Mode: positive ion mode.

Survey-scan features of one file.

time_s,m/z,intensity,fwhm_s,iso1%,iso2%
1061,102.090,1.1e1,4,-,-
1061,631.586,3.7e1,8,-,-
1061,603.554,3.4e1,5,-,-
1061,694.708,2.0e1,5,-,-
1061,512.511,1.9e1,9,-,-
1061,713.644,1.7e1,4,-,-
1062,591.558,3.7e1,8,-,-
1062,550.527,3.6e1,6,-,-
1062,602.574,3.4e1,5,-,-
1062,581.586,3.1e1,7,-,-
1062,534.503,2.7e1,3,-,-
1062,413.272,2.4e1,6,-,-
1062,517.446,1.4e1,7,-,-
1062,660.623,4.3e1,6,-,-
1062,604.574,4.3e1,3,-,-
1062,526.539,3.2e1,5,-,-
1062,601.542,2.8e1,10,-,-
1062,720.723,2.4e1,5,-,-
1062,559.500,2.2e1,4,-,-
1062,217.110,2.0e1,3,-,-
1062,768.696,9.1e0,4,-,-
1063,594.595,5.0e1,8,-,-
1063,575.529,3.0e1,7,-,-
1063,645.604,2.8e1,4,-,-
1063,558.479,2.1e1,3,-,-
1063,625.659,1.6e1,3,-,-
1063,596.616,4.0e1,4,-,-
1063,616.587,3.4e1,3,-,-
1063,688.645,3.0e1,6,-,-
1063,531.453,2.1e1,5,-,-
1063,707.675,1.9e1,7,-,-
1063,331.219,1.4e1,7,-,-
1063,531.369,1.1e1,4,-,-
1063,806.731,1.0e1,6,-,-
1064,540.554,3.8e1,7,-,-
1064,593.570,3.8e1,12,-,-
1064,658.608,3.6e1,8,-,-
1064,496.482,2.4e1,9,-,-
1064,704.719,1.8e1,5,-,-
1064,507.450,1.5e1,4,-,-
1064,811.686,1.0e1,6,-,-
1064,618.593,5.3e1,5,-,-
1064,564.547,4.4e1,5,-,-
1064,582.599,3.9e1,5,-,-
1064,430.917,3.4e1,4,-,-
1065,580.582,5.3e1,7,-,-
1065,676.670,4.5e1,3,-,-
1065,619.595,4.1e1,3,-,-
1065,633.613,3.2e1,6,-,-
1065,406.339,1.7e1,3,-,-
1065,157.086,1.2e1,5,-,-
1065,634.629,4.9e1,5,-,-
1065,636.640,4.2e1,3,-,-
1065,538.531,3.8e1,7,-,-
1066,607.599,4.1e1,10,-,-
1066,562.531,3.1e1,3,-,-
1066,657.617,2.8e1,4,-,-
1066,690.673,2.5e1,3,-,-
1066,493.435,1.6e1,3,-,-
1066,130.086,9.1e0,5,-,-
1066,592.584,5.2e1,9,-,-
1066,635.622,3.0e1,6,-,-
1066,557.477,1.4e1,4,-,-
1067,664.675,3.4e1,3,-,-
1067,637.649,2.3e1,4,-,-
1068,675.635,2.0e1,3,-,-
1069,508.831,3.6e1,2,-,-
1069,107.966,4.4e1,3,-,-
1069,103.508,4.1e1,2,-,-
1069,137.969,4.0e1,5,-,-
1069,408.796,3.3e1,3,-,-
1069,104.508,3.0e1,3,-,-
1070,158.006,3.3e1,3,-,-
1070,641.654,1.9e1,7,-,-
1070,159.967,4.8e1,4,-,-
1070,171.996,3.5e1,2,-,-
1070,621.651,1.8e1,3,-,-
1071,259.895,4.8e1,5,-,-
1071,275.886,4.4e1,5,-,-
1071,420.794,3.8e1,4,-,-
1072,255.915,1.7e1,4,-,-
1072,313.824,3.9e1,5,-,-
1072,396.735,2.2e1,4,-,-
1072,604.652,1.9e1,4,-,-
1072,448.727,1.3e1,4,-,-
1072,139.470,1.3e1,6,-,-
1073,253.910,5.0e1,4,-,-
1073,425.771,3.9e1,3,-,-
1073,211.898,1.0e1,3,-,-
1073,174.958,4.5e1,3,-,-
1073,370.839,3.1e1,5,-,-
1074,299.907,3.1e1,5,-,-
1074,129.953,2.6e1,5,-,-
1074,156.969,3.9e1,4,-,-
1074,377.790,1.0e1,5,-,-
1075,112.961,4.6e1,10,-,-
1075,199.986,3.7e1,8,-,-
1075,117.932,1.5e1,7,-,-
1075,506.747,8.9e0,4,-,-
1075,420.789,3.0e1,5,-,-
